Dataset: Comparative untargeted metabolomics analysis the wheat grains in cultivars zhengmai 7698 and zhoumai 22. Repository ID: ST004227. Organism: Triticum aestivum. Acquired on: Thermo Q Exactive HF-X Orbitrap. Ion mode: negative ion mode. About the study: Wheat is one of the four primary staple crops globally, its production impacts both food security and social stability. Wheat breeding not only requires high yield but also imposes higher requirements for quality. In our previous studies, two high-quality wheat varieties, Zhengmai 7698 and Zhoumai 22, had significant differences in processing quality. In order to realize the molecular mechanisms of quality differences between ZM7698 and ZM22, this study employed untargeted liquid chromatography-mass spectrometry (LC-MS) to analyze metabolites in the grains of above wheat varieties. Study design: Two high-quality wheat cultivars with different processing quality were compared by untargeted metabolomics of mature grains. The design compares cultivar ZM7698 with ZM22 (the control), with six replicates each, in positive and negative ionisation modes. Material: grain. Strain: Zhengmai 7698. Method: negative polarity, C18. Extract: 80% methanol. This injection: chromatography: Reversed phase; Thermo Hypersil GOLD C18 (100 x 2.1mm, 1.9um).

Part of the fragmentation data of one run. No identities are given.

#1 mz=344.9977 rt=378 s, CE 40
BEGIN PEAKS
264.9935/100.0
325.0022/86.8
304.9973/80.3
284.9978/71.8
256.9879/47.2
280.9816/43.6
276.9947/41.1
228.9879/35.5
278.9858/28.4
190.9926/23.8
218.9869/16.8
240.9923/16.6
238.9963/16.2
214.9957/16.2
296.9997/15.7
178.9942/15.6
316.9890/14.9
245.0067/14.3
209.0047/13.7
216.9922/13.1
92.9955/12.8
140.9965/11.3
221.0051/11.0
188.9985/10.9
300.9905/10.1
173.0035/10.1
197.0036/9.6
327.2227/9.0
152.9969/8.6
170.9878/8.3
108.9906/7.8
248.9982/7.7
236.9982/7.7
266.9888/7.3
116.9958/7.3
260.9969/7.2
END PEAKS

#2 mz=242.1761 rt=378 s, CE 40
BEGIN PEAKS
242.1761/100.0
225.1493/31.2
181.1591/20.7
224.1653/4.6
174.9554/4.4
146.9603/4.2
198.1860/1.4
118.9650/0.9
221.9873/0.8
155.9946/0.7
END PEAKS

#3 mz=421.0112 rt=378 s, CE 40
BEGIN PEAKS
421.0077/100.0
340.9926/58.3
380.9967/39.6
361.0009/39.4
401.0042/36.7
320.9942/21.8
292.9904/20.6
264.9928/20.4
228.9920/18.2
314.9927/17.2
276.9946/16.3
266.9887/14.7
216.9915/14.4
316.9875/14.1
332.9997/13.9
296.9996/13.7
315.2583/13.2
226.9957/13.0
68.9952/12.5
256.9864/12.4
148.9576/12.3
178.9944/11.8
92.9953/11.3
290.9868/11.1
352.9916/10.1
353.2327/10.0
173.0042/10.0
375.2785/9.7
116.9961/9.4
108.9900/9.3
248.9986/9.3
112.9851/8.6
312.9924/8.5
128.9971/8.5
204.9918/8.4
94.9942/8.2
END PEAKS

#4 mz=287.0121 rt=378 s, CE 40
BEGIN PEAKS
266.9899/100.0
247.0002/35.4
226.9925/32.6
216.9890/25.2
178.9925/16.8
218.9863/13.8
206.9892/13.3
238.9919/9.6
199.0008/7.4
140.9948/7.3
220.9832/7.3
190.9917/7.2
154.9916/7.1
116.9946/6.6
267.0175/5.7
170.9866/4.8
197.0029/4.3
192.9893/4.1
176.9958/4.0
108.9904/3.6
207.0075/3.0
266.9391/2.9
92.9953/2.7
179.0121/2.6
202.9941/2.5
219.0042/2.3
210.9999/1.9
152.9962/1.9
223.0015/1.8
128.9953/1.8
68.9951/1.8
142.9928/1.7
258.9814/1.7
156.9902/1.6
161.0020/1.6
187.0011/1.6
END PEAKS

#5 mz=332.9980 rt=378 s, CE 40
BEGIN PEAKS
333.0002/100.0
312.9975/56.0
264.9885/48.4
292.9901/44.9
272.9999/36.7
252.9925/36.6
216.9890/33.2
266.9857/31.8
314.2422/22.9
178.9939/22.7
244.9867/22.1
228.9881/17.4
284.9966/16.2
226.9924/12.5
224.9964/12.0
248.9982/10.2
197.0044/10.1
330.2416/10.0
245.0078/9.9
127.1129/9.8
116.9958/8.4
214.9955/8.3
206.9891/7.8
301.0017/7.7
247.0025/7.6
128.1161/7.2
229.0114/7.0
128.9960/6.8
202.9953/6.7
176.9977/6.6
140.9961/6.6
188.9980/6.5
92.9952/6.4
194.9881/6.3
209.0041/5.8
112.9850/5.6
END PEAKS

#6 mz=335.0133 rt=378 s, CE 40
BEGIN PEAKS
314.9939/100.0
294.9868/73.9
266.9908/65.7
228.9890/53.4
274.9931/38.6
247.0005/26.4
226.9923/25.5
254.9914/21.6
216.9889/20.4
178.9922/20.2
244.9827/19.8
190.9922/17.6
306.9808/15.2
210.9990/15.2
218.9864/13.9
231.0067/13.6
248.9966/13.2
217.8379/12.6
264.9938/12.4
170.9872/11.8
116.9961/9.7
154.9934/8.9
238.9965/8.7
108.9907/8.4
92.9957/8.2
206.9892/8.0
204.9921/8.0
240.9921/7.3
207.0092/7.0
140.9966/6.9
199.0014/6.9
187.0005/6.7
132.9913/6.5
70.9931/6.1
202.9940/5.8
217.8118/5.8
END PEAKS

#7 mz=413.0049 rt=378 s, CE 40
BEGIN PEAKS
412.9987/100.0
392.9948/43.5
352.9936/37.5
372.9994/36.1
264.9936/21.1
332.9949/19.1
240.9925/18.0
312.9959/16.8
288.9954/13.0
292.9898/12.3
304.9896/10.1
324.9987/9.7
276.9939/9.5
256.9864/9.3
306.9856/9.2
278.9893/8.0
309.0010/7.9
218.9883/7.3
178.9943/7.3
252.9928/7.3
116.9957/7.2
190.9939/7.2
326.9905/7.2
226.9950/7.0
364.9889/7.0
300.9862/6.8
302.9902/6.3
216.9904/6.2
173.0035/6.1
228.9905/6.0
200.9998/5.9
223.0014/5.8
268.9850/5.7
229.0115/5.5
238.9952/5.5
202.9934/5.4
END PEAKS

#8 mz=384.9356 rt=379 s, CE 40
BEGIN PEAKS
112.9845/100.0
180.9726/14.2
248.9609/13.9
324.9883/9.1
214.8761/8.9
364.9905/8.6
278.9843/7.7
344.9857/7.6
267.1973/7.6
240.9885/6.1
276.9877/5.9
249.1103/5.0
293.1767/4.6
296.9955/3.9
300.9978/3.8
304.9870/3.7
260.9961/3.6
316.9870/3.1
281.0014/2.9
216.9897/2.8
228.9894/2.7
264.9896/2.3
266.9869/2.2
256.9821/2.1
317.1001/2.0
92.9948/1.8
223.1312/1.8
218.9878/1.8
268.9853/1.7
190.9923/1.7
116.9946/1.7
252.9888/1.6
108.9895/1.6
204.9898/1.5
232.9825/1.4
248.9927/1.4
END PEAKS

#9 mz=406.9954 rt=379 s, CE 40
BEGIN PEAKS
406.9961/100.0
366.9945/43.5
326.9948/41.5
346.9899/41.2
387.0049/39.2
290.9918/21.7
307.0037/18.3
217.1951/16.0
338.9943/15.1
217.1679/14.4
318.9895/14.2
92.9954/13.6
252.9930/12.3
112.9855/12.2
180.9917/11.0
276.9947/10.6
178.9944/9.8
280.9892/9.7
216.9926/9.5
68.9951/9.5
240.9927/9.4
302.9893/9.1
254.9889/9.0
321.0003/8.5
170.9879/8.3
202.9941/8.2
146.9882/8.0
271.0027/7.8
214.9953/7.8
204.9905/7.8
238.9939/7.7
278.9899/7.7
116.9956/7.6
190.9938/7.6
232.9848/7.5
142.9935/7.2
END PEAKS

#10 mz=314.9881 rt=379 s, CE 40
BEGIN PEAKS
266.9848/100.0
294.9857/95.3
228.9888/74.8
112.9845/70.3
213.8486/62.2
68.9945/57.0
274.9985/56.0
226.9922/50.5
178.9921/44.6
246.9996/41.4
254.9911/35.1
216.9887/29.7
295.0164/29.0
244.9834/27.0
206.9891/24.2
235.0029/22.6
110.9745/20.8
140.9949/16.0
211.0010/15.6
300.9800/15.3
199.0011/14.3
190.9938/14.2
255.0134/12.5
264.9932/11.9
116.9958/11.6
207.0082/10.8
214.9946/10.4
176.9974/8.7
234.9813/8.7
248.9958/8.6
128.9963/8.3
132.9903/8.2
154.9930/7.8
218.9894/7.6
188.9974/7.3
231.0075/7.1
END PEAKS

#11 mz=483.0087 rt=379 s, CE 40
BEGIN PEAKS
483.0117/100.0
290.9911/69.8
338.9921/60.1
318.9856/58.6
358.9995/56.4
463.0143/51.5
259.0017/46.0
422.9993/43.0
299.0146/40.2
279.0095/35.7
252.9910/30.9
300.9730/30.3
378.9981/29.6
442.9987/26.9
240.9901/26.9
319.0219/25.2
286.9965/25.1
216.9913/22.8
238.9953/22.4
214.2509/21.3
112.9854/18.4
223.0000/18.3
314.9936/18.2
271.0010/17.7
383.0027/17.6
326.9909/16.2
268.9853/15.7
402.9854/15.2
158.8906/15.1
116.9954/15.1
374.9942/14.9
376.9919/14.7
310.9962/14.5
342.9947/14.3
399.0097/14.1
116.9857/13.7
END PEAKS

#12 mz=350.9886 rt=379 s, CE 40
BEGIN PEAKS
290.9921/100.0
331.0024/70.2
310.9975/61.8
233.1162/51.7
305.0706/47.9
216.9888/33.1
302.9924/27.4
271.0007/24.8
262.9926/23.8
178.9921/23.7
246.9999/23.6
250.9924/21.9
240.9888/20.6
264.9895/19.3
214.9921/18.6
244.9828/18.2
242.9910/18.1
251.1274/17.3
215.1779/15.8
193.0851/15.5
226.9934/13.8
266.9899/13.5
166.9943/12.7
202.9951/11.2
165.1300/10.5
194.9903/10.4
116.9962/10.3
282.9847/10.2
232.9874/9.9
235.0019/9.8
176.9982/9.4
322.9959/9.3
140.9965/8.8
223.0017/8.3
206.9895/8.1
154.9937/7.2
END PEAKS

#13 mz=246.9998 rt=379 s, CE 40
BEGIN PEAKS
247.0004/100.0
226.9930/50.7
178.9920/41.7
206.9870/35.4
198.9984/23.8
140.9947/14.8
130.9915/9.8
176.9957/5.4
180.9889/4.8
179.0703/4.1
128.9948/3.7
174.9980/3.5
154.9919/2.9
132.9893/2.8
110.9746/2.7
178.9491/2.6
159.0050/2.3
108.9896/2.2
197.0028/2.2
218.9880/2.0
187.0004/2.0
156.9902/1.9
161.0017/1.8
111.0043/1.8
190.9924/1.7
116.9949/1.6
150.9534/1.3
68.9945/1.3
242.9886/1.2
118.9917/1.2
187.0178/1.1
181.0060/1.1
151.0759/1.0
167.0114/0.8
182.9870/0.8
149.0009/0.7
END PEAKS

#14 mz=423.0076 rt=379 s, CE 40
BEGIN PEAKS
278.9858/100.0
298.9923/74.5
403.0033/54.2
382.9910/53.1
318.9989/46.6
362.9960/44.3
342.9891/43.9
355.2495/31.8
314.9916/31.4
300.9997/20.6
274.9977/19.9
295.0026/19.3
248.9985/17.9
190.9946/16.1
276.9930/15.9
228.9923/15.0
240.9924/14.8
339.0061/14.2
264.9915/13.9
116.9958/13.9
92.9954/12.5
355.1189/12.3
311.2600/12.3
316.9865/11.5
211.0001/11.1
247.0010/10.8
300.9640/10.0
86.9856/9.9
334.9963/9.9
290.9880/9.8
204.9910/9.8
322.9974/9.7
226.9939/9.6
302.9898/9.5
254.9886/9.0
235.0014/8.9
END PEAKS

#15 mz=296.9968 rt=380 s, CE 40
BEGIN PEAKS
296.9973/100.0
256.9823/59.9
276.9888/55.3
228.9887/46.7
248.9965/23.7
213.8159/16.2
190.9922/14.7
180.9891/13.6
140.9947/8.7
178.9920/8.4
230.9857/7.6
236.9950/7.3
116.9947/6.7
209.0027/6.4
226.9927/6.4
188.9959/5.2
132.9897/4.7
279.2325/4.3
268.9857/3.8
68.9947/3.6
240.9895/3.6
210.9991/3.2
112.9846/3.1
182.9873/3.0
216.9914/2.9
130.9920/2.7
206.9875/2.7
161.0016/2.5
168.9901/2.4
220.9844/2.4
200.9960/2.3
204.9898/2.2
232.9843/2.2
198.9990/2.2
173.0017/2.1
108.9898/2.0
END PEAKS

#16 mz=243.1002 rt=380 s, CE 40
BEGIN PEAKS
243.1002/100.0
174.9555/36.0
146.9603/24.6
175.1122/12.1
202.9926/6.8
222.9981/5.8
118.9653/4.6
194.9875/3.8
222.9795/2.6
226.1528/2.2
215.8212/2.1
164.0835/2.1
92.9947/2.1
166.9921/2.1
128.9948/2.0
191.1075/1.8
176.1201/1.7
190.0993/1.7
182.1623/1.5
116.9946/1.4
214.9928/1.3
203.0118/1.2
182.9869/1.2
183.0056/1.2
160.9765/0.9
223.0190/0.9
227.0675/0.9
154.9927/0.8
162.1047/0.8
156.9901/0.7
176.9955/0.7
178.9918/0.6
194.0933/0.6
195.0061/0.5
165.0914/0.5
END PEAKS

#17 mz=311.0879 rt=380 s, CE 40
BEGIN PEAKS
243.1001/100.0
174.9554/38.0
146.9602/19.8
311.0862/19.4
290.9824/17.6
250.9928/8.9
271.0026/7.6
175.1120/6.4
261.1109/6.0
202.9921/5.5
222.9989/5.0
240.9886/4.9
230.9866/3.2
242.9444/3.1
118.9651/2.7
204.9892/2.6
112.9845/2.1
176.1203/2.1
262.9903/2.0
216.9897/2.0
244.9827/1.9
178.9924/1.9
160.9762/1.4
191.1072/1.4
214.9925/1.3
243.0059/1.3
194.9871/1.3
164.0841/1.2
213.1856/1.2
242.9857/1.1
266.9855/1.1
68.9949/1.0
282.9796/1.0
154.9921/1.0
END PEAKS

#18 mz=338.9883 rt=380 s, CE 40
BEGIN PEAKS
278.9913/100.0
298.9986/81.7
318.9928/60.2
290.9913/40.7
250.9923/36.2
259.0013/28.1
202.9923/23.7
238.9920/22.8
92.9947/21.2
271.0035/20.1
232.9829/19.6
254.9905/18.4
230.9904/18.3
204.9897/16.8
116.9949/16.7
222.9987/16.3
324.0635/16.3
252.9886/14.0
182.9867/12.2
240.9887/12.1
154.9920/11.3
281.0505/10.7
248.9994/10.5
228.9922/10.3
309.0445/9.0
214.9954/8.6
190.9946/7.8
166.9940/7.7
271.1967/7.7
170.9892/7.6
164.9971/7.5
301.0000/7.4
235.0030/6.7
211.0026/6.6
68.9952/6.3
218.9905/6.3
END PEAKS

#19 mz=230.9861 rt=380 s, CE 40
BEGIN PEAKS
230.9893/100.0
190.9922/48.0
211.0013/46.0
182.9873/17.7
116.9946/17.5
140.9946/14.4
210.9827/12.5
68.9945/10.4
211.0187/6.1
202.9927/5.7
154.9915/5.0
92.9944/4.9
164.9946/4.2
181.0100/3.5
183.0076/3.2
142.9937/3.0
163.0008/2.9
171.0078/2.5
144.9915/2.5
161.0033/2.4
166.9926/2.0
143.0120/2.0
132.9907/1.7
94.9939/1.7
180.9921/1.6
135.0053/1.5
203.0121/1.4
160.9877/1.4
151.0008/1.3
170.9903/1.3
147.0073/1.2
114.9989/1.1
118.9931/1.0
56.9998/0.9
END PEAKS

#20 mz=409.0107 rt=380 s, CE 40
BEGIN PEAKS
409.0051/100.0
388.9987/45.7
304.9821/43.4
300.9940/32.5
368.9956/31.7
348.9987/27.4
328.9936/26.2
252.9884/23.1
302.9850/22.1
340.9912/19.2
280.9892/16.5
288.9941/15.5
308.9970/15.5
324.9963/14.5
321.0014/13.2
216.9915/9.3
264.9911/8.3
164.9973/7.9
214.9937/7.9
240.9916/7.5
72.9922/7.1
290.9897/7.1
68.9949/7.0
92.9951/6.9
260.9983/6.8
272.9989/6.7
233.0065/6.7
238.9955/6.5
116.9958/6.5
152.9972/6.5
236.9968/6.5
245.0068/6.4
185.0032/6.4
361.0084/6.2
254.9880/5.7
200.9982/5.7
END PEAKS

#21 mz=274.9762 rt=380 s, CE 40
BEGIN PEAKS
274.9801/100.0
92.9946/85.1
158.9868/81.4
254.9900/61.6
130.9916/51.9
214.9924/31.8
235.0031/26.1
206.9870/26.1
226.9930/25.4
214.2193/23.4
178.9918/18.8
255.0178/15.0
174.9822/14.3
140.9950/13.2
208.9838/12.7
68.9946/12.4
234.9819/8.4
247.0018/7.0
108.9902/6.3
164.9971/6.3
116.9956/5.7
166.9936/5.5
180.9906/5.0
142.9932/4.8
215.0124/4.8
207.0071/4.8
194.9886/4.7
176.9977/4.5
190.9943/4.3
199.0003/4.1
231.1403/4.0
188.9978/3.7
235.0225/3.7
204.9906/3.6
187.0007/3.6
224.9981/3.4
END PEAKS

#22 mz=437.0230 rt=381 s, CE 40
BEGIN PEAKS
272.9951/100.0
252.9888/76.7
417.0047/70.1
313.0092/67.7
397.0018/65.4
293.0014/58.2
376.9977/54.2
356.9953/51.5
215.8887/51.3
266.9869/44.4
300.9941/43.2
288.9949/37.3
290.9918/35.7
336.9979/34.4
215.9153/34.0
316.9911/33.8
243.1038/29.9
333.0168/25.9
240.9928/24.3
216.9919/23.6
418.9680/23.1
331.2518/20.1
264.9913/19.8
308.9970/19.1
248.9998/19.0
238.9957/17.0
302.9914/16.8
348.9943/16.3
326.9917/15.9
223.0010/15.6
369.2324/15.3
269.0092/15.2
416.9302/15.2
204.9904/14.8
92.9950/14.0
328.9880/13.9
END PEAKS

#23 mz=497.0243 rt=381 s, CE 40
BEGIN PEAKS
215.8291/100.0
264.9884/44.9
332.9966/44.2
292.9883/40.4
437.0093/36.5
477.0078/33.5
312.9950/32.2
373.0123/31.5
416.9954/30.8
352.9970/29.9
457.0012/26.5
300.9793/23.0
326.9901/18.8
301.0143/17.7
305.0051/17.6
284.9956/17.1
396.9967/16.0
233.0064/16.0
253.0114/15.7
92.9953/15.2
112.9855/13.7
146.9876/13.3
128.9972/13.3
166.9936/13.2
273.0193/13.1
157.0118/12.4
152.9962/12.4
393.0169/11.9
310.9952/11.6
339.8907/11.5
293.0217/11.3
376.9905/11.3
178.9938/11.2
302.9904/11.2
224.9985/11.1
105.0165/10.7
END PEAKS

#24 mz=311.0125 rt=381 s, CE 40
BEGIN PEAKS
243.1001/100.0
174.9554/39.4
146.9602/18.7
290.9818/18.1
250.9929/8.7
271.0028/7.1
175.1118/6.8
261.1112/5.9
202.9919/5.5
240.9885/4.3
222.9992/4.1
215.9347/3.8
242.9438/3.6
230.9860/3.3
118.9652/3.2
213.1853/2.7
204.9893/2.6
244.9838/2.4
176.1197/2.2
262.9909/2.0
197.1542/1.8
178.9920/1.8
216.9901/1.8
242.9826/1.7
214.9929/1.5
243.0079/1.4
164.0845/1.3
154.9927/1.2
68.9957/1.2
160.9766/1.2
194.9868/1.2
150.0560/1.1
164.9962/1.1
191.1079/1.0
END PEAKS

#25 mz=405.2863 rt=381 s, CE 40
BEGIN PEAKS
214.0607/100.0
240.9885/99.8
364.9987/81.8
281.0024/79.9
385.0034/78.9
260.9946/78.6
344.9951/71.1
324.9891/66.0
276.9941/50.6
278.9907/37.2
304.9903/37.0
301.0139/28.2
316.9909/27.5
254.9907/26.4
359.2861/24.7
252.9933/23.1
296.9996/21.2
336.9963/19.0
268.9868/17.7
238.9947/14.8
202.9935/14.8
228.9925/14.5
236.9983/13.9
257.0090/13.8
290.9891/13.5
226.9947/13.5
248.9997/13.2
68.9950/12.2
298.9980/11.8
86.9858/11.7
204.9905/11.7
166.9936/11.3
190.9938/11.1
250.9949/10.6
92.9949/10.4
216.9914/10.4
END PEAKS

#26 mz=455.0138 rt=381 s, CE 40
BEGIN PEAKS
290.9856/100.0
455.0115/76.2
310.9916/50.3
330.9987/50.1
435.0015/43.5
240.9888/36.0
374.9957/34.3
414.9998/33.5
395.0014/26.5
326.9937/25.0
300.9955/24.6
112.9856/17.5
351.0087/17.1
354.9872/16.9
387.2413/15.2
288.9920/13.3
366.9886/12.4
307.0028/11.1
328.9861/10.7
286.9958/10.6
178.9931/8.8
92.9948/8.6
260.9984/8.4
266.9880/8.3
268.9858/8.3
202.9931/7.9
298.9941/7.8
271.0015/7.8
238.9933/7.8
302.9878/7.6
223.0004/7.6
334.9903/7.6
263.0146/7.6
346.9921/7.6
216.9899/7.4
146.9881/7.4
END PEAKS

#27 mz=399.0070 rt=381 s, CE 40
BEGIN PEAKS
399.0039/100.0
331.2487/79.6
378.9985/50.0
338.9947/47.7
358.9995/47.5
290.9908/39.0
318.9877/34.2
214.8581/31.9
353.2320/23.8
250.9927/20.8
252.9884/17.9
298.9986/15.8
300.9950/12.5
240.9922/12.2
214.9949/12.0
202.9947/12.0
330.2418/11.5
271.0014/10.9
352.2237/10.6
266.9901/10.5
272.9994/10.5
216.9917/10.3
235.0026/10.1
228.9927/10.0
116.9957/9.9
310.9976/9.7
255.0077/9.6
193.0869/9.3
302.9921/9.3
288.9936/9.1
264.9932/9.1
330.9862/9.0
268.9869/8.4
262.9955/8.2
214.8322/8.1
278.9897/7.4
END PEAKS

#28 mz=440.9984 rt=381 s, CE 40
BEGIN PEAKS
440.9978/100.0
305.0715/54.8
316.9819/52.9
373.0571/38.4
266.9853/37.7
400.9968/34.7
336.9959/33.6
421.0042/32.7
373.2595/31.6
380.9884/27.5
340.9948/26.3
360.9996/23.5
264.9934/22.7
304.9181/22.3
314.9921/19.1
174.9580/17.8
312.9965/17.7
292.9902/17.5
333.0012/17.3
352.9925/17.2
300.9982/17.1
228.9921/16.2
146.9618/14.6
302.9892/12.0
112.9850/10.9
116.9954/10.5
216.9902/10.3
373.0099/9.5
96.0087/9.5
274.9949/9.4
320.9928/9.3
304.9889/9.3
284.9997/8.8
247.0018/8.7
373.1722/8.6
226.9953/8.4
END PEAKS

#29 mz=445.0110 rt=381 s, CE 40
BEGIN PEAKS
445.0102/100.0
404.9919/40.1
425.0055/38.3
364.9933/37.1
384.9967/36.4
288.9931/18.7
112.9856/17.5
318.9862/16.2
321.0000/16.2
290.9908/16.1
345.0006/15.7
252.9916/15.2
377.2002/14.0
104.9534/13.7
300.9878/13.5
272.9987/10.6
240.9900/10.6
324.9929/10.5
276.9900/10.0
178.9937/9.6
238.9942/9.5
341.0031/9.3
424.9333/9.2
216.9911/8.9
336.9955/8.6
268.9868/8.0
356.9925/7.8
316.9890/7.7
92.9952/7.7
228.9927/7.5
116.9948/7.4
202.9946/7.3
376.9913/7.2
233.0063/6.9
314.9877/6.8
154.9938/6.7
END PEAKS

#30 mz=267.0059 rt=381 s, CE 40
BEGIN PEAKS
226.9924/100.0
216.9889/85.9
247.0002/85.0
178.9921/61.9
206.9895/48.6
140.9948/30.5
116.9945/25.5
198.9991/22.8
218.9864/21.8
190.9921/12.5
207.0073/9.6
179.0122/9.5
238.9967/8.8
197.0048/8.5
176.9976/7.9
199.1359/7.5
92.9954/7.3
128.9962/6.9
156.9912/6.4
180.9908/5.8
202.9938/5.7
152.9966/5.6
219.0052/5.1
221.1186/5.1
154.9931/4.9
96.9593/4.7
68.9948/4.6
130.9930/3.7
159.0059/3.6
187.0009/3.5
181.0095/3.5
132.9913/3.5
199.0186/3.3
108.9903/3.2
216.9667/3.1
161.0024/3.1
END PEAKS

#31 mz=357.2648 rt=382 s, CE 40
BEGIN PEAKS
357.2648/100.0
313.2749/46.3
213.1855/16.5
316.9906/13.2
85.0647/12.4
197.1542/12.2
243.0996/11.1
57.0334/10.8
336.9991/9.4
289.1061/8.4
221.1175/7.4
266.9859/7.3
296.9971/6.4
215.9301/5.7
225.1857/5.6
112.9847/5.6
311.0870/5.5
276.9946/5.2
268.9837/5.0
155.1434/4.6
240.9887/4.4
297.2430/4.1
71.0491/3.8
185.1536/3.6
288.9933/2.8
339.2590/2.8
311.2637/2.8
279.2371/2.4
241.2206/2.1
295.2690/2.0
290.9928/2.0
92.9953/2.0
116.9962/1.9
141.1293/1.9
301.0036/1.8
125.0975/1.8
END PEAKS

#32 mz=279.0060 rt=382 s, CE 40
BEGIN PEAKS
238.9930/100.0
259.0007/83.2
218.9870/56.8
190.9921/55.1
210.9988/38.3
231.0073/28.8
215.0302/24.1
116.9946/15.8
228.9887/13.1
192.9889/12.9
92.9944/12.2
235.1696/11.6
202.9923/10.9
140.9950/10.6
250.9975/8.0
142.9933/7.0
211.1360/6.8
96.9598/6.4
152.9962/5.4
166.9939/5.0
171.0066/4.9
230.9873/4.8
199.0016/4.2
130.9926/4.2
182.9885/4.2
233.1180/4.2
164.9964/4.2
68.9948/4.0
221.1196/3.9
180.9912/3.9
183.0063/3.8
222.9997/3.5
59.0129/3.1
132.9905/2.9
188.9976/2.8
261.1529/2.7
END PEAKS

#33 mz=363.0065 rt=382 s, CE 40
BEGIN PEAKS
363.0040/100.0
302.9917/81.2
322.9916/74.3
342.9981/55.9
214.7791/28.5
158.9777/24.0
256.9830/18.8
283.0004/18.6
262.9975/17.4
228.9893/15.8
314.9931/14.9
266.9900/12.1
130.9822/11.8
190.9922/10.3
226.9958/9.8
214.9930/9.5
274.9985/9.4
252.9881/9.1
254.9910/8.3
178.9945/8.3
247.0026/8.0
294.9866/7.9
216.9917/7.9
226.9687/7.8
276.9941/7.4
140.9968/7.1
235.0015/6.9
273.0005/6.7
116.9960/6.2
170.9884/6.0
242.9906/5.9
206.9900/5.5
238.9960/5.3
172.0384/4.5
211.0008/4.4
218.9890/4.3
END PEAKS

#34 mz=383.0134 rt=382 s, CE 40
BEGIN PEAKS
302.9915/100.0
322.9917/88.6
363.0024/87.7
342.9943/77.6
214.1179/55.1
314.9923/37.1
228.9888/34.4
256.9830/31.1
266.9841/29.4
282.9996/28.2
110.9747/25.3
226.9930/24.7
238.9922/24.4
214.1440/24.2
262.9918/23.9
246.9997/23.1
274.9979/22.8
259.0002/22.3
300.9838/20.1
298.9980/17.7
178.9938/17.7
252.9931/17.2
264.9935/17.1
276.9941/15.9
190.9936/15.8
216.9918/15.3
278.9882/14.5
116.9958/13.9
211.0008/13.7
235.0018/13.5
214.9948/13.4
254.9894/12.4
178.9644/11.3
202.9945/11.2
248.9977/11.1
316.9885/10.9
END PEAKS

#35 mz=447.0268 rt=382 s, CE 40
BEGIN PEAKS
174.9554/100.0
243.1001/64.0
242.9434/45.9
146.9602/41.7
311.0875/37.4
426.9953/18.6
406.9938/17.0
386.9901/15.7
379.0781/14.5
300.9960/13.4
283.0030/9.9
366.9907/9.4
235.0012/8.9
262.9963/8.7
346.9974/8.3
252.9928/8.3
326.9933/8.1
323.0156/8.0
310.9352/6.7
298.9956/6.4
338.9915/6.4
290.9881/6.2
116.9956/5.2
214.9951/5.0
242.9898/5.0
280.9856/4.6
340.9900/4.5
68.9950/4.4
266.9884/4.3
302.9855/4.2
303.0119/4.1
358.9922/3.9
318.9948/3.8
228.9897/3.7
278.9879/3.6
288.9913/3.6
END PEAKS

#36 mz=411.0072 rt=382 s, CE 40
BEGIN PEAKS
411.0047/100.0
391.0020/53.9
371.0021/40.6
302.9923/39.0
350.9959/37.8
330.9891/34.7
264.9882/23.8
311.0004/15.5
226.9954/13.1
300.9912/12.3
262.9966/11.6
274.9979/11.6
283.0015/9.5
190.9947/9.3
247.0007/9.3
228.9916/9.0
256.9851/9.0
178.9933/8.9
214.9950/8.7
223.0013/8.6
284.9955/8.4
342.9904/8.3
68.9951/8.2
140.9958/7.7
322.9949/7.6
306.9818/7.4
240.9911/7.4
290.9901/7.3
112.9855/7.2
287.0147/7.1
218.9888/6.9
252.9920/6.9
202.9952/6.6
242.9878/6.5
206.9886/6.3
255.0581/6.3
END PEAKS

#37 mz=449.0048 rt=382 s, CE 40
BEGIN PEAKS
449.0102/100.0
429.0046/45.7
408.9943/44.8
301.0009/43.6
264.9877/34.7
388.9977/34.6
305.0066/30.7
368.9947/30.7
348.9976/24.6
340.9892/23.1
325.0070/22.0
284.9982/21.6
302.9914/21.3
178.9932/16.6
240.9921/16.5
252.9900/16.3
228.9905/16.1
297.0000/15.7
276.9928/15.2
359.2838/14.9
92.9947/14.2
290.9894/14.0
256.9862/13.5
204.9913/13.2
278.9874/12.9
199.1345/12.1
206.9894/11.7
237.0190/10.5
292.9868/10.3
214.9950/10.3
232.9852/10.2
68.9947/10.2
322.9927/10.0
328.9934/10.0
280.9849/10.0
283.0046/10.0
END PEAKS

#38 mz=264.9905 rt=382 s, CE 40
BEGIN PEAKS
216.9888/100.0
244.9878/99.8
178.9919/54.2
96.9589/27.6
224.9959/17.8
176.9959/13.2
128.9948/10.8
197.0020/10.3
214.9925/9.5
204.9897/8.0
194.9877/7.4
116.9948/7.0
166.9915/5.9
205.0110/5.3
236.9984/4.5
154.9936/4.5
216.9673/4.2
185.0035/4.2
68.9951/3.8
112.9858/3.6
199.0006/2.6
149.0019/2.6
164.9980/2.6
108.9905/2.4
140.9957/2.4
159.0057/1.9
156.9919/1.9
170.9888/1.9
161.0023/1.8
92.9953/1.8
184.9863/1.8
181.0100/1.4
219.8752/1.3
END PEAKS

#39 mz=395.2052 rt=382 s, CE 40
BEGIN PEAKS
327.2179/100.0
314.9923/58.1
354.9892/53.2
375.0036/52.1
395.2038/47.6
334.9910/42.2
349.1989/38.1
146.9378/32.6
214.8720/31.6
193.0841/28.4
190.9280/27.8
171.1019/27.3
102.9477/27.2
240.9882/24.3
268.9833/20.8
326.9861/19.8
306.9871/18.8
249.1118/14.8
238.9922/14.6
295.0001/13.7
290.9908/12.5
286.9986/12.4
271.0001/12.1
264.9896/12.1
288.9902/12.0
250.9968/11.7
190.9945/11.4
137.0976/10.3
274.9978/10.1
278.9915/10.0
226.9949/9.7
266.9919/9.7
259.0028/9.4
245.1189/9.3
291.1996/8.7
155.1086/8.4
END PEAKS

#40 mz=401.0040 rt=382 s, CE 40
BEGIN PEAKS
401.0059/100.0
340.9909/83.7
381.0017/52.5
360.9988/52.0
214.9081/35.8
320.9951/33.6
290.9851/22.6
228.9881/22.0
292.9900/20.4
276.9900/20.2
264.9883/19.9
300.9918/19.7
296.9967/19.0
266.9857/16.7
256.9885/16.7
312.9964/16.0
252.9928/14.2
352.9897/10.9
294.9859/10.3
178.9943/10.1
332.9989/9.9
273.0004/9.6
248.9992/9.1
116.9958/9.1
216.9912/8.9
314.9935/8.8
140.9963/7.8
112.9855/7.7
154.9936/7.5
214.9955/7.3
280.9865/7.1
244.9865/7.0
226.9954/6.8
247.0024/6.6
204.9910/6.5
310.9949/6.4
END PEAKS
